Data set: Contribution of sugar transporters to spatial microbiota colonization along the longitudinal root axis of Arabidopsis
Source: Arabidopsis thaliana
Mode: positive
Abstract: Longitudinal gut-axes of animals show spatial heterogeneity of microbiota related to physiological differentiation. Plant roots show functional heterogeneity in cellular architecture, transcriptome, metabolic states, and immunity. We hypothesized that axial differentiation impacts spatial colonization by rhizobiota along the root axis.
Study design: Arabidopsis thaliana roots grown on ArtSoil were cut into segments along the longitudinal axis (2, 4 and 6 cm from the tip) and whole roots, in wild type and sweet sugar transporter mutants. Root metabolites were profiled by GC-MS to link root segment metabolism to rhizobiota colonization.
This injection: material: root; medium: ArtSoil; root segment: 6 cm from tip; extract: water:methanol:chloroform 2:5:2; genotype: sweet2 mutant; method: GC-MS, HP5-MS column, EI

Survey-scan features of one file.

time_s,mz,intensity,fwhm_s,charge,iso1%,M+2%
519,141.0,2.5e3,2,-,-,-
519,129.0,1.1e4,2,-,-,-
519,217.1,5.6e3,1,-,-,-
519,293.1,3.7e3,1,-,-,-
519,174.0,1.7e3,2,-,-,-
519,116.0,1.2e4,2,-,-,-
519,203.0,1.1e4,2,-,-,-
519,373.1,7.2e3,2,1,30,21
519,101.0,6.8e3,2,-,-,-
519,287.0,6.7e3,2,1,15,4
519,164.0,4.7e3,2,-,-,-
519,88.0,2.9e3,2,-,-,-
519,92.9,2.4e3,2,-,-,-
519,114.0,2.0e3,3,-,-,-
519,359.0,2.0e3,2,1,33,23
519,157.0,1.5e3,3,-,-,-
519,294.2,1.4e3,2,-,-,-
519,125.1,1.4e3,1,-,-,-
519,89.0,1.1e4,2,-,-,-
519,104.0,1.1e4,2,-,-,-
519,120.0,1.1e4,2,-,-,-
519,175.0,1.0e4,2,-,-,-
519,176.0,7.6e3,2,-,-,-
519,102.0,6.1e3,2,-,-,-
519,91.0,6.1e3,2,-,-,-
519,89.8,5.3e3,2,-,-,-
519,241.0,4.0e3,2,1,16,-
519,237.0,4.0e3,2,-,-,-
519,252.0,3.2e3,1,-,-,-
519,96.0,2.6e3,2,-,-,-
519,295.1,2.0e3,2,-,-,-
519,92.0,2.0e3,2,-,-,-
519,81.0,1.6e3,3,-,-,-
520,161.0,1.2e4,2,1,21,-
520,297.1,8.2e3,1,-,-,-
520,387.1,5.5e3,1,1,39,19
520,143.0,3.6e3,2,-,-,-
520,281.0,2.0e3,2,-,-,-
520,311.0,1.7e3,1,-,-,-
520,186.9,1.5e3,2,-,-,-
520,95.0,1.5e3,3,-,-,-
520,311.9,1.4e3,2,-,-,-
520,215.0,2.8e3,2,-,-,-
520,280.1,1.8e3,2,-,-,-
520,265.0,1.3e3,2,-,-,-
522,110.0,3.6e3,4,-,-,-
522,238.0,3.0e3,2,-,-,-
522,224.0,4.4e3,2,-,-,-
522,254.1,3.4e3,2,-,-,-
522,217.0,1.6e3,2,-,-,-
523,286.1,3.0e3,1,1,27,-
523,144.0,4.4e3,2,-,-,-
524,141.1,2.5e3,2,-,-,-
524,101.0,3.9e3,2,-,-,-
524,157.0,1.3e3,2,-,-,-
524,173.0,8.9e3,1,1,14,-
524,99.1,5.5e3,2,-,-,-
524,129.0,4.6e3,2,-,-,-
524,116.0,2.1e3,2,-,-,-
524,172.0,1.3e3,1,-,-,-
525,155.0,5.6e3,2,-,-,-
525,162.9,2.2e3,2,1,16,-
525,136.9,1.7e3,2,-,-,-
525,164.9,1.5e3,2,-,-,-
525,181.0,6.2e3,1,-,-,-
525,171.0,3.7e3,2,-,-,-
526,228.0,1.5e3,2,-,-,-
527,265.0,2.3e3,1,1,20,-
527,280.0,1.6e3,2,-,-,-
527,252.0,1.3e3,2,-,-,-
527,211.1,5.9e3,2,1,20,-
527,68.0,3.1e3,2,-,-,-
527,195.0,1.6e3,2,-,-,-
527,236.0,1.4e3,2,-,-,-
527,112.1,3.6e3,2,-,-,-
527,113.1,4.8e3,3,-,-,-
527,185.0,1.6e3,2,-,-,-
528,153.0,1.4e3,2,-,-,-
528,341.0,2.7e3,2,-,-,-
528,429.0,1.4e3,1,-,-,-
529,231.1,6.3e3,2,1,25,12
530,136.0,1.0e4,2,1,18,5
530,106.0,6.3e3,2,-,-,-
531,173.0,1.4e3,2,-,-,-
532,129.0,1.7e3,2,-,-,-
532,100.9,1.5e3,5,-,-,-
532,146.1,4.5e3,1,-,-,-
532,117.0,9.3e3,2,-,-,-
532,218.1,7.3e3,2,-,-,-
532,219.1,6.5e3,1,1,27,16
532,100.0,3.7e3,2,-,-,-
532,232.0,1.6e3,2,-,-,-
534,102.0,3.3e3,2,-,-,-
535,341.0,2.6e3,2,-,-,-
536,429.1,1.4e3,2,-,-,-
536,160.0,2.4e3,2,-,-,-
536,156.1,3.3e3,2,-,-,-
536,111.1,2.0e3,2,-,-,-
536,140.1,1.4e3,2,-,-,-
536,70.1,6.5e3,2,-,-,-
536,84.1,5.9e3,2,-,-,-
536,99.1,4.3e3,2,-,-,-
536,112.0,1.5e3,2,-,-,-
536,155.1,3.4e3,2,-,-,-
536,141.1,3.4e3,2,-,-,-
537,173.1,1.4e3,2,-,-,-
540,201.0,1.6e3,1,-,-,-
540,203.0,1.5e3,1,-,-,-
540,117.0,8.4e3,2,-,-,-
540,162.0,3.8e3,2,-,-,-
540,132.0,3.5e3,4,-,-,-
540,118.0,2.1e3,2,-,-,-
540,119.0,1.4e3,4,-,-,-
540,199.0,1.4e3,3,-,-,-
540,112.0,6.2e3,1,-,-,-
540,256.0,5.4e3,1,1,15,-
540,68.0,2.2e3,2,-,-,-
541,100.0,2.2e3,2,-,-,-
541,86.0,4.2e3,2,-,-,-
541,276.0,2.1e3,1,1,25,-
542,133.0,1.0e4,2,-,-,-
542,173.0,9.0e3,1,-,-,-
542,218.1,5.2e3,1,1,22,8
542,61.0,3.5e3,2,-,-,-
542,115.0,2.7e3,2,-,-,-
542,145.0,2.7e3,2,-,-,-
542,143.0,1.9e3,2,-,-,-
542,101.0,1.7e3,4,-,-,-
542,163.0,1.5e3,1,-,-,-
542,203.0,1.4e3,2,-,-,-
542,89.0,1.4e3,2,-,-,-
542,151.0,1.3e3,2,-,-,-
542,129.0,1.1e4,1,-,-,-
542,116.0,6.6e3,1,-,-,-
542,72.1,5.6e3,2,-,-,-
542,262.1,2.7e3,1,-,-,-
542,111.0,2.6e3,2,-,-,-
542,217.0,1.8e3,2,-,-,-
542,128.0,1.6e3,2,-,-,-
543,183.0,5.1e3,1,-,-,-
543,156.1,2.8e3,2,-,-,-
543,109.0,2.1e3,2,-,-,-
546,325.0,9.3e3,2,1,30,26
546,431.1,6.7e3,2,1,32,14
546,116.0,4.1e3,2,-,-,-
546,240.0,1.7e3,1,1,21,-
548,70.1,7.0e3,2,-,-,-
548,82.0,1.5e3,2,-,-,-
548,113.1,8.9e3,2,1,12,-
548,169.2,3.6e3,2,-,-,-
548,98.0,2.1e3,2,-,-,-
548,84.1,8.6e3,2,-,-,-
548,99.1,7.8e3,2,-,-,-
548,155.1,5.3e3,2,1,18,-
548,83.1,3.9e3,2,-,-,-
548,112.1,3.0e3,2,-,-,-
548,111.1,2.2e3,2,-,-,-
548,141.1,1.7e3,2,-,-,-
548,203.1,1.7e3,1,-,-,-
548,114.0,1.5e3,2,-,-,-
549,254.1,3.5e3,2,-,-,-
549,201.1,1.3e3,1,-,-,-
549,185.0,1.3e3,2,-,-,-
549,239.0,1.4e3,2,-,-,-
549,179.9,2.7e3,2,1,18,13
550,217.0,1.3e3,2,-,-,-
550,261.0,1.8e3,1,-,-,-
553,221.1,4.2e3,1,-,-,-
553,183.0,2.5e3,2,-,-,-
554,207.0,5.8e3,2,1,21,-
554,222.0,1.9e3,2,-,-,-
554,71.1,1.1e4,2,-,-,-
554,85.1,7.4e3,3,-,-,-
554,169.1,1.4e3,4,-,-,-
556,129.0,1.7e3,3,-,-,-
556,144.0,1.3e3,2,-,-,-
556,100.0,3.4e3,2,-,-,-
556,202.0,2.2e3,1,1,24,26
556,179.0,1.7e3,1,-,-,-
556,227.0,7.8e3,1,1,18,8
556,186.0,1.9e3,1,1,20,-
557,189.0,8.0e3,1,-,-,-
557,292.1,6.4e3,1,1,29,18
557,205.1,2.5e3,1,1,25,-
557,190.0,2.0e3,2,-,-,-
557,102.0,2.6e3,2,-,-,-
557,307.0,1.5e3,1,1,30,-
557,103.0,7.0e3,2,-,-,-
557,183.0,2.0e3,2,-,-,-
557,191.0,1.6e3,3,-,-,-
557,117.0,8.0e3,2,-,-,-
557,116.0,6.5e3,1,-,-,-
557,119.0,2.7e3,3,-,-,-
558,101.0,6.3e3,2,-,-,-
558,145.0,1.3e3,2,-,-,-
558,118.0,1.8e3,4,-,-,-
558,222.0,2.9e3,1,1,14,-
558,341.0,1.9e3,2,1,34,-
558,95.0,1.6e3,2,-,-,-
558,89.0,1.5e3,3,-,-,-
559,141.1,1.8e3,2,-,-,-
559,174.0,1.6e3,2,-,-,-
560,184.0,8.2e3,2,1,17,-
560,285.1,3.8e3,2,1,20,9
561,241.1,4.7e3,1,1,26,-
561,99.0,3.5e3,2,-,-,-
561,256.0,2.6e3,2,1,25,-
561,255.1,2.7e3,2,-,-,-
562,143.0,2.2e3,1,-,-,-
563,245.0,1.2e4,1,1,21,10
565,129.0,2.1e3,2,-,-,-
565,103.0,5.2e3,2,-,-,-
565,170.0,1.5e3,1,-,-,-
565,191.0,1.9e3,2,-,-,-
566,93.0,1.6e3,3,-,-,-
567,221.1,9.4e3,2,1,25,18
567,355.0,4.5e3,2,-,-,-
567,266.9,3.8e3,2,-,-,-
567,281.0,5.3e3,2,1,31,19
567,443.1,3.6e3,2,1,43,-
567,356.0,2.0e3,1,-,-,-
567,268.0,2.0e3,2,-,-,-
567,445.1,1.4e3,1,1,37,-
568,269.0,1.3e3,2,1,27,-
568,217.0,1.4e3,1,-,-,-
568,279.1,1.3e3,1,-,-,-
569,225.1,1.9e3,2,1,24,22
570,207.1,9.7e3,1,1,16,-
570,61.0,2.1e3,2,-,-,-
571,81.1,7.4e3,2,-,-,-
571,171.1,2.9e3,2,-,-,-
571,68.1,2.6e3,2,-,-,-
571,187.1,2.4e3,2,-,-,-
571,105.0,2.4e3,3,-,-,-
571,185.1,2.2e3,2,-,-,-
571,172.1,1.4e3,2,-,-,-
571,67.0,7.8e3,2,-,-,-
571,157.1,6.5e3,1,1,19,29
571,86.1,4.3e3,2,-,-,-
571,153.1,2.3e3,2,-,-,-
571,143.0,2.2e3,2,-,-,-
571,141.1,1.9e3,2,-,-,-
571,169.0,1.4e3,2,-,-,-
571,108.0,1.3e3,2,-,-,-
571,125.0,1.3e3,2,-,-,-
572,155.1,2.3e3,2,-,-,-
572,154.1,1.8e3,2,-,-,-
573,241.1,9.0e3,1,1,25,11
573,256.0,3.1e3,1,1,23,-
573,255.0,1.4e3,2,-,-,-
575,151.0,3.2e3,2,-,-,-
576,119.0,1.1e4,2,1,11,-
576,118.0,2.4e3,3,-,-,-
576,208.1,3.1e3,2,-,-,-
576,101.0,6.7e3,2,-,-,-
576,91.0,3.8e3,2,-,-,-
576,150.0,2.5e3,3,-,-,-
576,89.0,2.3e3,2,-,-,-
576,88.0,1.6e3,1,-,-,-
576,129.0,1.6e3,2,-,-,-
576,117.0,9.0e3,2,-,-,-
576,132.0,8.9e3,2,-,-,-
576,114.0,7.4e3,1,-,-,-
576,103.0,7.0e3,2,-,-,-
576,190.1,6.0e3,2,-,-,-
576,115.0,4.9e3,2,-,-,-
576,72.1,4.8e3,2,-,-,-
576,174.0,4.2e3,2,-,-,-
576,217.1,4.1e3,2,-,-,-
576,191.0,3.6e3,1,-,-,-
576,102.0,3.0e3,2,-,-,-
576,163.0,2.7e3,2,-,-,-
576,86.0,2.5e3,2,-,-,-
576,172.0,2.3e3,2,-,-,-
576,99.1,2.3e3,4,-,-,-
576,175.1,2.2e3,3,-,-,-
576,144.0,2.2e3,2,-,-,-
576,158.0,2.1e3,2,-,-,-
576,159.0,1.5e3,2,-,-,-
576,202.1,1.5e3,1,-,-,-
576,169.1,1.3e3,2,-,-,-
576,70.0,3.0e3,3,-,-,-
576,98.0,1.5e3,4,-,-,-
576,142.0,1.3e3,2,-,-,-
576,281.0,1.3e3,2,-,-,-
577,173.0,2.1e3,2,-,-,-
579,221.0,2.9e3,2,-,-,-
579,230.1,1.8e3,2,-,-,-
579,355.0,1.3e3,1,1,39,-
579,215.1,2.3e3,2,-,-,-
579,281.0,1.6e3,2,1,27,27
581,129.1,4.4e3,2,-,-,-
583,202.0,1.3e3,2,-,-,-
585,157.0,2.3e3,2,-,-,-
585,111.0,2.7e3,1,-,-,-
585,115.0,2.4e3,3,-,-,-
585,128.0,1.9e3,2,-,-,-
585,101.0,3.3e3,2,-,-,-
585,116.0,2.8e3,2,-,-,-
585,129.0,1.6e3,2,-,-,-
585,262.0,1.3e3,2,1,30,-
586,247.0,4.0e3,2,1,22,15
586,102.0,1.8e3,2,-,-,-
586,217.0,1.7e3,2,-,-,-
586,198.0,2.1e3,2,-,-,-
587,121.0,1.6e3,2,-,-,-
588,95.0,2.3e3,2,-,-,-
588,92.9,1.7e3,2,-,-,-
588,136.1,1.7e3,2,-,-,-
588,240.0,2.6e3,2,1,23,14
589,221.1,4.2e3,2,1,27,15
589,281.0,1.9e3,3,-,-,-
589,266.9,1.7e3,2,-,-,-
589,355.0,1.5e3,2,1,35,-
589,117.0,1.1e4,2,-,-,-
589,306.1,4.6e3,2,1,29,12
589,233.1,2.2e3,1,-,-,-
589,234.1,2.1e3,2,1,24,13
589,143.0,2.8e3,2,-,-,-
589,116.0,2.2e3,2,-,-,-
589,118.0,1.8e3,2,-,-,-
590,111.1,4.4e3,1,-,-,-
590,219.1,2.4e3,1,-,-,-
590,145.1,1.0e4,2,-,-,-
590,303.1,1.7e3,1,1,31,-
590,275.1,1.5e3,1,-,-,-
591,189.1,1.3e3,1,-,-,-
593,171.0,2.9e3,3,-,-,-
594,103.0,4.5e3,2,-,-,-
594,204.1,5.0e3,2,-,-,-
594,230.1,4.3e3,2,-,-,-
594,115.0,4.1e3,2,-,-,-
594,186.0,2.5e3,1,-,-,-
594,217.1,2.4e3,2,-,-,-
594,160.0,2.4e3,1,-,-,-
594,205.0,1.8e3,2,-,-,-
594,216.1,1.5e3,2,-,-,-
594,203.1,1.2e4,2,-,-,-
594,202.1,1.1e4,1,-,-,-
594,320.1,1.0e4,2,1,31,16
594,130.0,1.0e4,2,-,-,-
594,133.0,9.9e3,2,-,-,-
594,132.0,7.3e3,2,-,-,-
594,114.1,5.9e3,2,-,-,-
594,102.0,5.8e3,1,-,-,-
594,294.1,4.6e3,1,1,26,-
594,191.0,3.9e3,2,-,-,-
594,159.0,3.0e3,2,-,-,-
594,172.1,2.5e3,2,-,-,-
594,158.0,2.2e3,2,-,-,-
594,174.0,2.2e3,2,-,-,-
594,134.9,1.6e3,2,-,-,-
594,188.0,1.6e3,2,-,-,-
594,231.0,1.5e3,2,-,-,-
594,144.0,1.4e3,2,-,-,-
594,176.0,1.3e3,2,-,-,-
594,163.0,1.3e3,2,-,-,-
594,140.1,1.0e4,1,-,-,-
594,111.1,5.2e3,2,-,-,-
594,67.0,4.1e3,2,-,-,-
594,68.1,3.3e3,2,-,-,-
594,168.1,3.3e3,2,-,-,-
594,125.1,2.1e3,2,-,-,-
595,155.2,1.1e4,2,1,20,26
595,154.1,6.5e3,2,-,-,-
595,169.2,5.7e3,2,-,-,-
595,82.1,5.2e3,2,-,-,-
595,96.0,3.4e3,2,-,-,-
595,110.0,1.9e3,3,-,-,-
595,170.1,1.6e3,2,-,-,-
595,81.0,1.5e3,2,-,-,-
595,89.0,3.4e3,2,-,-,-
595,173.0,1.9e3,2,-,-,-
595,228.1,6.3e3,2,1,22,-
596,268.1,1.5e3,2,-,-,-
596,142.1,3.9e3,2,-,-,-
597,174.0,2.0e3,2,-,-,-
598,96.0,1.9e3,2,-,-,-
598,228.1,1.8e3,2,-,-,-
599,156.1,3.6e3,2,-,-,-
599,153.0,2.6e3,2,-,-,-
599,337.1,4.1e3,2,1,24,-
599,181.1,3.6e3,1,1,19,-
599,238.0,2.3e3,1,-,-,-
599,352.1,1.8e3,1,1,28,-
599,283.1,6.3e3,2,1,29,13
599,191.0,4.0e3,2,1,22,30
599,116.0,1.9e3,2,-,-,-
599,233.0,1.9e3,2,1,25,24
599,204.0,1.7e3,2,-,-,-
599,339.0,1.7e3,2,1,35,30
600,355.1,8.8e3,2,1,39,25
600,267.0,8.7e3,2,1,25,21
600,261.0,6.4e3,1,1,23,13
600,158.0,4.9e3,2,-,-,-
600,443.2,4.7e3,2,1,47,-
600,129.0,3.1e3,2,-,-,-
600,205.0,2.1e3,2,-,-,-
600,159.0,1.4e3,2,-,-,-
600,157.0,1.3e3,3,-,-,-
